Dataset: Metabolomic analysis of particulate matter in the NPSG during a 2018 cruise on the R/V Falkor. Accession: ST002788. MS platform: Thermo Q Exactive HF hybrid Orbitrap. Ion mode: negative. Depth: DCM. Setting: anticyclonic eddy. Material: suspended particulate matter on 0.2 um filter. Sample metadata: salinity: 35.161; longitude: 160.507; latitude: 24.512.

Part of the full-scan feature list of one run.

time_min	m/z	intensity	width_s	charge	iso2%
17.32	60.983	1.0e6	7	-	-
17.32	61.001	7.6e5	6	-	-
17.38	132.983	7.1e5	249	-	-
17.44	60.983	9.2e5	5	-	-
17.46	109.040	2.5e6	28	-	-
17.46	68.013	1.1e6	10	-	-
17.46	66.009	6.4e5	11	-	-
17.50	94.979	1.4e6	21	-	-
17.75	61.001	8.1e5	3	-	-
17.77	60.983	8.7e5	4	-	-
17.80	94.979	1.5e6	21	-	-
18.09	60.983	1.0e6	21	-	-
18.17	60.870	6.1e5	14	-	-
18.20	109.040	3.1e6	10	-	-
18.20	83.024	3.0e6	6	-	-
18.20	148.051	1.1e6	7	-	-
18.20	163.062	8.2e5	7	-	-
18.20	120.056	7.8e5	8	-	-
18.36	122.035	8.4e5	5	-	-
18.39	60.869	6.0e5	20	-	-
18.44	145.051	1.5e6	5	-	-
18.44	136.051	1.1e6	5	-	-
18.44	82.029	1.1e6	5	-	-
18.44	66.009	6.7e5	12	-	-
18.44	123.055	6.5e5	4	-	-
18.48	94.979	1.5e6	30	-	-
18.61	109.040	2.3e6	12	-	-
18.67	60.983	9.8e5	7	-	-
18.70	74.993	3.5e6	402	-	-
18.77	60.983	9.1e5	6	-	-
18.85	83.024	2.9e6	7	-	-
18.85	109.040	2.9e6	28	-	-
18.85	65.013	1.0e6	6	-	-
18.85	92.024	9.2e5	7	-	-
18.85	82.029	9.1e5	12	-	-
18.85	122.035	7.6e5	7	-	-
18.85	66.009	7.2e5	5	-	-
18.85	82.040	6.3e5	7	-	-
18.88	213.078	1.2e6	701	-	-
18.89	60.983	1.0e6	8	-	-
18.92	107.024	7.4e5	18	-	-
18.92	118.040	6.6e5	16	-	-
18.94	107.035	2.6e6	25	-	-
18.94	132.056	1.3e6	29	-	-
18.94	163.062	7.6e5	25	-	-
18.94	131.035	7.1e5	7	-	-
18.94	105.045	6.9e5	39	-	-
18.94	130.040	6.9e5	15	-	-
18.95	145.051	1.3e6	7	-	-
18.95	134.035	7.4e5	20	-	-
18.99	94.979	1.4e6	22	-	-
19.03	61.001	7.1e5	6	-	-
19.13	60.983	1.0e6	9	-	-
19.28	60.983	1.0e6	10	-	-
19.30	94.979	1.4e6	19	-	-
19.33	61.001	8.6e5	8	-	-
19.36	135.944	9.2e5	33	-	-
19.41	132.056	1.2e6	23	1	-
19.53	61.001	1.1e6	105	-	-
19.64	60.967	6.5e5	7	-	-
19.67	94.979	1.4e6	10	-	-
19.70	60.983	1.0e6	13	-	-
19.81	132.056	1.6e6	51	-	-
19.83	106.040	6.5e6	18	-	-
19.83	107.024	6.5e5	7	-	-
19.95	90.970	2.3e6	160	-	-
20.00	156.012	1.4e6	489	1	-
20.06	100.984	1.0e6	49	-	-
20.08	65.013	1.2e6	5	-	-
20.08	92.024	1.0e6	10	-	-
20.08	66.009	7.1e5	5	-	-
20.11	109.040	2.0e6	5	1	-
20.14	94.979	1.2e6	7	-	-
20.15	60.983	1.1e6	15	-	-
20.15	121.051	6.7e5	18	-	-
20.28	94.979	1.2e6	15	-	-
20.31	60.983	9.9e5	17	-	-
20.33	61.001	8.9e5	4	-	-
20.34	140.965	1.4e6	25	-	-
20.36	156.942	8.2e5	26	-	-
20.43	222.915	7.4e5	24	-	-
20.46	180.957	2.3e6	32	-	-
20.46	262.908	6.5e5	31	-	-
20.51	60.967	7.8e5	6	-	-
20.54	246.930	2.0e6	44	-	-
20.54	60.983	1.1e6	16	-	-
20.54	312.902	1.1e6	39	-	-
20.54	61.001	8.3e5	6	-	-
20.60	286.923	7.5e5	48	-	-
20.61	328.879	6.1e5	32	-	-
20.63	283.906	6.3e5	55	-	-
20.64	352.894	9.1e5	47	-	-
20.66	303.903	1.4e6	47	-	-
20.69	61.017	9.2e5	5	-	-
20.69	250.920	8.6e5	39	2	-
20.70	62.996	6.3e6	709	-	-
20.70	60.967	1.1e6	8	-	-
20.72	336.889	1.4e6	47	-	-
20.79	106.040	9.8e6	8	1	-
20.79	83.024	5.8e6	5	-	-
